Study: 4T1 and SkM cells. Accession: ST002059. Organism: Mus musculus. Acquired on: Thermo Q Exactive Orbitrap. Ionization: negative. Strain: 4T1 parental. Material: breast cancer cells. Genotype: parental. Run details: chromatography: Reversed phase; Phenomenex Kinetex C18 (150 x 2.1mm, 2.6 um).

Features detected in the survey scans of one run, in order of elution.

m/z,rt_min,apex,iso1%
112.022,4.59,3.7e3,-
125.054,4.59,3.6e3,-
214.949,4.59,3.3e3,-
102.026,4.59,3.1e3,-
197.118,4.60,4.3e3,-
125.928,4.60,3.6e3,-
116.078,4.61,5.2e3,-
89.034,4.61,4.4e3,-
197.067,4.61,4.0e3,-
201.077,4.61,3.2e3,-
365.218,4.61,3.0e3,-
154.025,4.62,4.1e3,-
208.105,4.62,3.9e3,-
75.018,4.62,3.5e3,-
163.024,4.62,3.4e3,-
161.011,4.62,3.1e3,-
152.034,4.63,3.4e3,-
107.037,4.63,3.4e3,-
76.957,4.63,3.3e3,-
138.018,4.64,5.4e3,-
342.798,4.64,5.3e3,-
235.170,4.64,3.7e3,-
156.943,4.64,3.5e3,-
186.051,4.64,4.4e3,-
100.998,4.64,3.5e3,-
143.914,4.64,3.1e3,-
391.021,4.64,2.9e3,-
110.974,4.65,4.8e3,-
158.949,4.65,4.0e3,-
168.989,4.65,3.2e3,-
165.077,4.65,3.0e3,-
144.074,4.65,2.8e3,-
129.018,4.66,4.3e3,-
133.024,4.66,3.9e3,-
147.019,4.68,4.2e3,-
98.954,4.68,2.6e3,-
138.018,4.69,4.4e3,-
365.218,4.69,4.3e3,-
262.819,4.69,3.4e3,-
96.055,4.69,3.2e3,-
199.097,4.69,2.9e3,-
122.966,4.70,3.9e3,-
157.011,4.70,4.4e3,-
285.083,4.70,3.5e3,-
123.030,4.71,4.6e3,-
138.018,4.71,4.2e3,-
178.941,4.71,3.2e3,-
187.072,4.72,3.2e3,-
208.072,4.72,3.1e3,-
146.071,4.72,3.1e3,-
68.994,4.72,2.5e3,-
111.044,4.73,4.1e3,-
158.949,4.75,4.0e3,-
100.924,4.75,3.6e3,-
117.037,4.75,2.9e3,-
100.998,4.76,5.5e3,-
162.030,4.76,3.2e3,-
109.014,4.76,3.5e3,-
161.011,4.77,3.5e3,-
197.067,4.77,3.1e3,-
110.969,4.78,3.4e3,-
149.023,4.79,3.2e3,-
155.946,4.80,2.9e3,-
76.011,4.81,3.9e3,-
102.026,4.82,3.1e3,-
119.932,4.82,2.7e3,-
174.961,4.82,2.5e3,-
104.953,4.82,3.3e3,-
130.013,4.83,4.1e3,-
129.018,4.83,4.0e3,-
185.092,4.83,3.5e3,-
118.941,4.83,3.4e3,-
167.070,4.84,4.3e3,-
171.047,4.84,3.8e3,-
96.044,4.84,3.7e3,-
185.056,4.84,3.0e3,-
122.966,4.84,2.9e3,-
138.017,4.85,4.7e3,-
107.037,4.85,3.7e3,-
336.796,4.85,3.3e3,-
152.034,4.85,3.0e3,-
365.218,4.85,3.0e3,-
160.035,4.86,3.0e3,-
112.022,4.86,2.9e3,-
235.170,4.86,2.8e3,-
138.055,4.87,3.6e3,-
207.088,4.87,3.0e3,-
199.097,4.88,3.3e3,-
76.957,4.89,4.0e3,-
197.902,4.89,3.3e3,-
102.026,4.89,2.9e3,-
391.021,4.89,3.2e3,-
104.952,4.89,2.8e3,-
91.029,4.90,8.8e4,-
183.934,4.90,3.7e3,-
211.133,4.90,3.6e3,-
187.072,4.90,3.5e3,-
184.889,4.90,3.5e3,-
208.072,4.90,3.3e3,-
214.083,4.90,3.0e3,-
112.026,4.91,3.4e3,-
138.986,4.91,3.4e3,-
241.181,4.91,3.3e3,-
214.949,4.91,3.1e3,-
133.024,4.92,3.2e3,-
157.068,4.92,2.7e3,-
144.110,4.93,4.0e3,-
183.077,4.93,3.2e3,-
107.037,4.95,3.0e3,-
145.061,4.95,2.8e3,-
91.029,4.96,8.1e4,-
216.013,4.97,3.7e3,-
